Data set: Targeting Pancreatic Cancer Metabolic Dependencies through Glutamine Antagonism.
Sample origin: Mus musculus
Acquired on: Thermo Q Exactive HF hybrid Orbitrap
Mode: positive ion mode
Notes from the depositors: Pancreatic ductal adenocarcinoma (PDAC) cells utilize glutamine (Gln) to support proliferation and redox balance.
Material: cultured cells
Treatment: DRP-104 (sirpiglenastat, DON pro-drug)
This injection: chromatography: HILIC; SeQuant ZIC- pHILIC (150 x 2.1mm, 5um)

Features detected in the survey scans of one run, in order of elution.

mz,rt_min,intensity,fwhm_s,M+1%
121.8266,9.37,7.5e4,11,-
940.8862,9.37,7.3e4,13,-
121.8715,9.37,5.3e4,26,-
93.7179,9.37,5.1e4,10,-
656.2495,9.37,5.0e4,33,-
125.0709,9.37,4.6e4,27,-
121.8894,9.40,9.9e4,21,-
121.8011,9.40,7.9e4,10,-
121.8475,9.40,7.5e4,19,-
244.0933,9.40,5.9e4,20,-
129.7049,9.40,3.4e4,25,-
77.9924,9.42,2.2e5,12,-
77.9811,9.42,1.7e5,8,-
129.8361,9.42,1.4e5,20,-
130.4830,9.42,1.3e5,11,-
78.0030,9.42,9.7e4,21,-
130.1276,9.42,6.3e4,27,-
941.0848,9.42,6.1e4,37,-
487.5646,9.42,5.5e4,27,-
129.9142,9.42,4.9e4,5,-
798.6334,9.42,3.8e4,11,-
77.9531,9.42,3.2e4,25,-
121.8447,9.44,2.6e5,5,-
130.1433,9.44,2.0e5,15,-
130.1760,9.44,1.3e5,21,-
121.8687,9.44,1.2e5,8,-
77.9976,9.44,6.2e4,31,-
258.1079,9.44,4.6e4,20,-
748.6185,9.46,1.1e5,11,-
121.8740,9.46,5.3e4,25,-
288.2018,9.46,5.0e4,12,-
313.1745,9.46,4.5e4,25,-
194.1169,9.46,3.9e4,8,-
766.5696,9.46,3.6e4,23,-
211.3670,9.46,3.5e4,30,-
121.8228,9.48,2.4e5,18,-
77.9699,9.48,2.1e5,8,-
77.9816,9.48,1.7e5,6,-
487.3915,9.48,1.5e5,25,-
77.9582,9.48,9.5e4,17,-
126.0661,9.48,7.9e4,23,-
77.9968,9.48,5.8e4,21,-
341.2457,9.48,5.2e4,35,-
118.0652,9.51,2.3e5,19,-
130.1419,9.51,1.9e5,17,-
204.0625,9.51,9.1e4,9,-
121.8506,9.51,7.3e4,24,-
148.0471,9.51,6.6e4,15,-
77.9717,9.51,6.4e4,16,-
182.1251,9.51,5.6e4,17,-
170.0921,9.51,5.2e4,23,-
193.1331,9.51,4.8e4,33,-
315.2999,9.51,3.7e4,17,-
77.9917,9.53,2.1e5,13,-
74.0971,9.53,1.8e5,41,-
173.0812,9.53,1.1e5,16,-
129.8090,9.53,1.0e5,21,-
130.5103,9.53,1.0e5,16,-
121.8590,9.53,6.1e4,12,-
142.0861,9.53,5.2e4,39,-
192.1558,9.53,4.8e4,16,-
487.2014,9.53,4.5e4,7,-
155.0706,9.53,3.6e4,16,-
77.9691,9.55,2.1e5,13,-
77.9576,9.55,9.4e4,20,-
132.1590,9.55,8.7e4,25,-
77.9861,9.55,8.5e4,14,-
125.1072,9.55,8.4e4,32,-
121.8561,9.55,8.4e4,12,-
437.1310,9.55,6.2e4,21,-
128.0708,9.55,6.0e4,20,-
230.1128,9.55,5.5e4,20,-
129.0917,9.55,4.9e4,12,-
121.7779,9.55,4.8e4,22,-
98.0780,9.58,2.5e5,18,-
88.0761,9.58,1.3e5,27,-
129.0923,9.58,6.2e4,7,-
183.0782,9.58,4.6e4,13,-
788.6693,9.58,4.2e4,24,-
121.9663,9.58,4.0e4,32,-
121.8456,9.60,2.2e5,8,-
121.8232,9.60,2.0e5,5,-
77.9703,9.60,1.3e5,6,-
144.0961,9.60,1.2e5,16,-
447.1584,9.60,9.2e4,38,-
132.1686,9.60,6.3e4,14,-
77.9727,9.60,5.2e4,20,-
177.0867,9.60,5.1e4,26,-
103.0545,9.60,4.5e4,14,-
126.1026,9.60,3.2e4,27,-
121.8669,9.62,2.4e5,12,-
226.0443,9.62,1.7e5,21,-
101.0696,9.62,1.7e5,16,-
212.1519,9.62,1.6e5,11,-
146.0811,9.62,1.5e5,14,-
212.0401,9.62,1.4e5,19,-
103.9557,9.62,1.1e5,41,-
130.4831,9.62,1.0e5,9,-
783.5678,9.62,8.3e4,23,-
204.0630,9.62,8.0e4,10,-
129.0644,9.62,4.4e4,8,-
160.1328,9.62,3.2e4,8,-
121.8248,9.64,1.9e5,5,-
77.9928,9.64,1.8e5,10,-
121.0648,9.64,1.0e5,17,-
78.0040,9.64,9.0e4,9,-
130.1418,9.64,8.1e4,5,-
243.0945,9.64,7.4e4,13,-
121.8906,9.64,6.6e4,30,-
121.8017,9.64,6.6e4,16,-
100.0760,9.64,5.9e4,30,-
160.1806,9.64,3.8e4,16,-
139.1188,9.64,3.6e4,18,-
212.1507,9.66,2.2e5,63,-
147.9835,9.66,6.3e4,61,-
252.0473,9.66,5.0e4,43,-
940.7793,9.66,4.9e4,11,-
212.8290,9.66,4.6e4,43,-
93.7193,9.66,3.5e4,31,-
126.0547,9.66,3.4e4,10,-
756.5494,9.66,3.4e4,15,-
121.8463,9.68,2.0e5,6,-
423.1809,9.68,1.9e5,42,-
77.9700,9.68,1.6e5,10,-
121.8677,9.68,1.5e5,14,-
88.0761,9.68,1.1e5,11,-
199.6232,9.68,8.1e4,22,-
211.9832,9.68,6.6e4,52,-
212.2075,9.68,4.8e4,26,-
784.5812,9.68,4.6e4,36,-
260.1961,9.68,4.1e4,18,-
144.0654,9.68,3.9e4,29,-
117.1023,9.68,3.8e4,20,-
121.8471,9.70,1.4e5,6,-
77.9814,9.70,1.3e5,13,-
461.1367,9.70,4.9e4,22,-
809.5832,9.70,4.6e4,10,-
212.0326,9.70,4.4e4,18,-
92.1107,9.70,4.1e4,8,-
77.9742,9.70,3.6e4,18,-
121.8687,9.72,1.6e5,14,-
160.1330,9.72,8.5e4,13,-
190.1071,9.72,4.9e4,52,-
732.5854,9.72,3.7e4,7,-
130.0693,9.74,1.7e5,6,-
77.9922,9.74,1.4e5,6,-
121.8445,9.74,1.2e5,5,-
138.0550,9.74,6.1e4,24,-
198.0887,9.74,5.5e4,9,-
241.1540,9.74,4.6e4,67,-
194.1173,9.74,4.6e4,26,-
100.1124,9.74,4.4e4,15,-
127.0728,9.74,3.1e4,61,-
252.0477,9.76,6.2e4,13,-
248.1234,9.76,4.1e4,17,-
123.0404,9.76,3.4e4,9,-
187.1438,9.76,3.2e4,23,-
212.0383,9.78,1.6e5,10,-
77.9830,9.78,7.4e4,52,-
186.0760,9.78,5.4e4,18,-
398.2385,9.78,4.7e4,15,-
207.0971,9.78,4.0e4,22,-
247.1281,9.80,1.7e5,15,-
174.0330,9.80,1.6e5,21,-
244.0785,9.80,6.7e4,19,-
137.0454,9.80,4.1e4,24,-
72.0815,9.83,1.3e5,48,-
77.9932,9.83,7.7e4,11,-
274.0911,9.83,3.4e4,9,-
178.0401,9.85,1.1e5,26,-
243.1086,9.85,5.7e4,8,-
78.0043,9.85,4.1e4,10,-
371.1115,9.87,1.6e5,16,-
212.1516,9.87,1.5e5,9,-
582.1986,9.87,5.3e4,14,-
130.9663,9.87,3.9e4,27,-
343.2326,9.87,3.5e4,14,-
149.0232,9.89,1.8e5,32,-
204.0866,9.89,1.2e5,45,-
402.1428,9.89,5.7e4,21,-
150.0772,9.89,4.8e4,14,-
384.1779,9.89,4.2e4,14,-
274.1861,9.89,4.1e4,16,-
375.2219,9.89,3.4e4,18,-
215.1746,9.89,3.3e4,16,-
247.0741,9.91,1.2e5,11,-
277.0881,9.91,5.6e4,13,-
212.0336,9.91,5.5e4,18,-
472.2385,9.91,3.4e4,8,-
387.1229,9.91,3.3e4,14,-
136.0616,9.93,1.2e5,26,-
150.0772,9.93,4.5e4,18,-
96.0641,9.93,4.0e4,66,-
128.9537,9.96,1.7e5,37,-
121.8517,9.96,3.8e4,9,-
596.2141,9.98,1.7e5,14,25
344.0896,9.98,1.6e5,13,13
77.9587,9.98,4.0e4,21,-
212.1519,10.00,1.4e5,7,11
212.0399,10.00,1.4e5,7,-
77.9933,10.00,7.7e4,8,-
193.0947,10.00,6.3e4,35,-
125.0710,10.00,4.1e4,66,-
118.0653,10.00,3.6e4,17,-
105.9538,10.02,6.0e4,97,-
180.0866,10.02,3.7e4,17,-
269.0389,10.05,8.8e4,13,-
103.9557,10.07,1.1e5,32,-
291.0205,10.07,3.5e4,10,-
167.0521,10.07,3.5e4,9,-
145.9854,10.09,1.4e5,61,-
77.9704,10.09,6.4e4,12,-
487.3923,10.09,4.7e4,11,-
74.0243,10.11,1.4e5,12,-
77.9940,10.11,5.7e4,8,-
377.1396,10.11,4.8e4,14,-
559.1563,10.11,4.1e4,14,-
168.0687,10.13,2.0e5,50,-
348.0690,10.13,2.0e5,15,-
172.0669,10.13,1.1e5,13,-
164.9947,10.13,1.1e5,10,-
75.0269,10.13,9.0e4,13,-
102.0552,10.13,8.7e4,13,-
204.0089,10.13,7.2e4,13,-
121.8689,10.13,6.8e4,14,-
109.0812,10.13,4.1e4,17,-
399.1215,10.13,3.4e4,12,-
213.0151,10.15,1.6e5,11,-
256.9789,10.15,7.6e4,12,-
210.0173,10.15,5.6e4,14,-
77.9704,10.17,5.9e4,8,-
234.9970,10.17,5.8e4,14,-
254.0686,10.17,4.5e4,13,-
160.1807,10.17,4.0e4,39,-
224.1119,10.17,3.3e4,14,-
617.2170,10.19,7.5e4,14,-
270.1188,10.19,6.7e4,18,-
384.1486,10.19,6.4e4,17,-
422.1039,10.19,4.0e4,19,-
366.1381,10.19,3.2e4,28,-
118.0863,10.22,1.7e5,15,-
228.1954,10.22,7.0e4,37,-
222.0970,10.22,5.9e4,11,-
405.1979,10.22,5.8e4,53,-
252.0483,10.22,5.5e4,13,-
229.1907,10.22,5.3e4,17,-
151.0291,10.22,4.8e4,9,-
147.0762,10.22,4.6e4,17,-
130.1863,10.22,3.9e4,16,-
147.0220,10.24,2.1e5,13,-
98.9845,10.24,1.1e5,30,-
138.0549,10.24,4.5e4,10,-
201.0157,10.26,2.6e5,10,-
222.9973,10.26,1.2e5,11,-
121.8436,10.26,6.7e4,6,-
121.8661,10.26,6.7e4,8,-
77.9690,10.26,6.0e4,5,-
199.1803,10.28,5.4e4,42,-
234.1071,10.28,3.9e4,20,-
244.9792,10.28,3.6e4,9,-
416.1542,10.30,6.0e4,12,-
252.0487,10.30,5.2e4,11,-
264.1068,10.30,3.3e4,21,-
121.8676,10.32,6.5e4,30,-
204.0977,10.32,5.7e4,23,-
211.9839,10.34,5.4e4,10,-
275.1342,10.34,5.3e4,18,-
142.0862,10.34,4.3e4,48,-
163.0712,10.34,4.0e4,15,-
117.0659,10.34,3.3e4,28,-
309.0409,10.37,1.4e5,16,-
77.9925,10.37,5.9e4,22,-
227.0496,10.37,4.7e4,13,-
185.1647,10.40,2.6e5,27,-
221.0418,10.40,7.5e4,15,-
205.1207,10.40,3.6e4,12,-
308.0442,10.40,3.5e4,16,-
228.1955,10.42,9.7e4,56,-
349.1164,10.42,6.4e4,30,-
212.2077,10.42,6.0e4,20,-
88.0762,10.44,1.2e5,45,-
212.0399,10.46,1.8e5,6,-
165.0757,10.46,1.5e5,14,-
362.1002,10.46,1.2e5,9,-
233.0627,10.46,1.1e5,20,-
147.0649,10.46,9.0e4,12,-
83.0497,10.48,1.1e5,14,-
292.0345,10.48,8.2e4,12,-
168.0765,10.48,7.4e4,17,-
129.0546,10.50,2.3e5,14,-
111.0442,10.50,1.3e5,12,-
230.1130,10.50,8.4e4,14,-
69.0342,10.50,8.0e4,14,-
263.0730,10.50,7.1e4,12,-
99.0443,10.50,3.7e4,17,-
236.1493,10.50,3.6e4,12,-
243.2064,10.50,3.2e4,39,-
168.0687,10.53,2.1e5,26,-
304.0855,10.53,2.0e5,7,-
287.0590,10.53,1.8e5,9,-
80.9484,10.53,1.3e5,17,-
212.2059,10.53,6.7e4,30,-
77.9926,10.53,5.9e4,10,-
332.0942,10.53,5.7e4,10,-
286.0623,10.53,5.3e4,6,-
212.8288,10.53,5.1e4,22,-
303.0892,10.53,4.7e4,7,-
198.1235,10.53,4.7e4,59,-
785.6505,10.53,3.2e4,24,-
212.0386,10.55,2.0e5,9,11
85.0289,10.55,7.7e4,14,-
247.1283,10.55,6.0e4,13,-
210.0974,10.55,5.4e4,22,-
82.9454,10.55,5.1e4,15,-
152.0565,10.55,4.7e4,46,-
251.0383,10.55,4.3e4,10,-
217.1064,10.55,3.2e4,14,-
346.1232,10.55,3.2e4,14,-
292.1016,10.58,1.7e5,11,-
333.0849,10.58,4.5e4,11,-
211.4235,10.61,4.0e4,18,-
212.7691,10.61,3.6e4,17,-
260.1707,10.61,3.6e4,17,-
193.0817,10.63,6.8e4,17,-
114.0550,10.63,3.7e4,22,-
212.1501,10.65,2.0e5,24,-
86.0969,10.65,1.2e5,79,-
332.1454,10.65,6.2e4,12,-
313.9822,10.65,5.2e4,11,-
191.1022,10.65,4.3e4,10,-
212.1265,10.65,4.3e4,17,-
146.1173,10.65,3.7e4,11,-
212.0386,10.67,1.9e5,30,-
355.2871,10.67,3.2e4,64,-
179.0402,10.74,1.3e5,11,-
342.0429,10.74,1.3e5,13,-
181.0375,10.74,3.2e4,11,-
444.0547,10.76,2.6e5,9,-
77.9911,10.76,1.9e5,7,-
77.9682,10.76,1.8e5,5,-
393.0484,10.76,1.6e5,9,-
177.0431,10.76,1.5e5,13,-
121.8646,10.76,1.0e5,13,-
287.0426,10.76,8.7e4,8,-
395.0461,10.76,8.4e4,8,-
283.0484,10.76,6.9e4,10,-
193.1335,10.76,5.9e4,61,-
389.0544,10.76,4.7e4,10,-
106.0864,10.76,4.3e4,78,-
554.0546,10.76,4.1e4,6,-
707.0746,10.76,4.1e4,7,-
121.8239,10.79,2.4e5,6,-
717.0573,10.79,2.3e5,11,-
709.0694,10.79,2.2e5,10,-
448.0488,10.79,1.8e5,11,-
391.0515,10.79,1.7e5,10,-
336.0519,10.79,1.7e5,13,-
501.0515,10.79,1.5e5,10,-
212.1519,10.79,1.5e5,26,-
497.0581,10.79,1.5e5,9,-
499.0545,10.79,1.5e5,13,-
442.0572,10.79,1.1e5,9,-
230.0420,10.79,1.1e5,7,-
450.0460,10.79,1.1e5,7,-
115.0390,10.79,1.1e5,7,-
213.0153,10.79,1.1e5,9,-
285.0455,10.79,9.8e4,10,-
121.8183,10.79,8.6e4,19,-
252.1436,10.79,8.3e4,8,-
552.0575,10.79,7.5e4,4,-
800.6490,10.79,5.8e4,9,-
257.1332,10.81,2.3e5,12,-
330.1384,10.81,2.1e5,12,-
439.0633,10.81,1.4e5,10,-
518.0367,10.81,1.2e5,10,-
77.9887,10.81,1.1e5,20,-
182.1900,10.81,7.6e4,11,-
121.7943,10.81,4.3e4,7,-
144.0654,10.81,4.1e4,7,-
258.0500,10.84,2.3e5,9,-
487.3784,10.84,2.3e5,10,-
78.0025,10.84,2.1e5,8,-
261.6037,10.84,2.0e5,7,-
258.1966,10.84,1.5e5,15,-
77.9563,10.84,1.4e5,9,-
198.0966,10.84,1.2e5,10,-
121.8524,10.84,1.1e5,19,-
77.9897,10.84,1.1e5,8,-
257.8151,10.84,1.1e5,9,-
140.0105,10.84,1.0e5,9,-
121.8140,10.84,9.8e4,20,-
137.0455,10.84,9.0e4,22,-
121.8388,10.84,8.8e4,12,-
77.9836,10.84,8.5e4,6,-
77.9956,10.84,7.5e4,11,-
77.9550,10.84,6.7e4,19,-
77.9793,10.86,2.6e5,8,-
240.0993,10.86,1.9e5,12,-
77.9805,10.86,1.6e5,10,-
258.0414,10.86,1.6e5,6,-
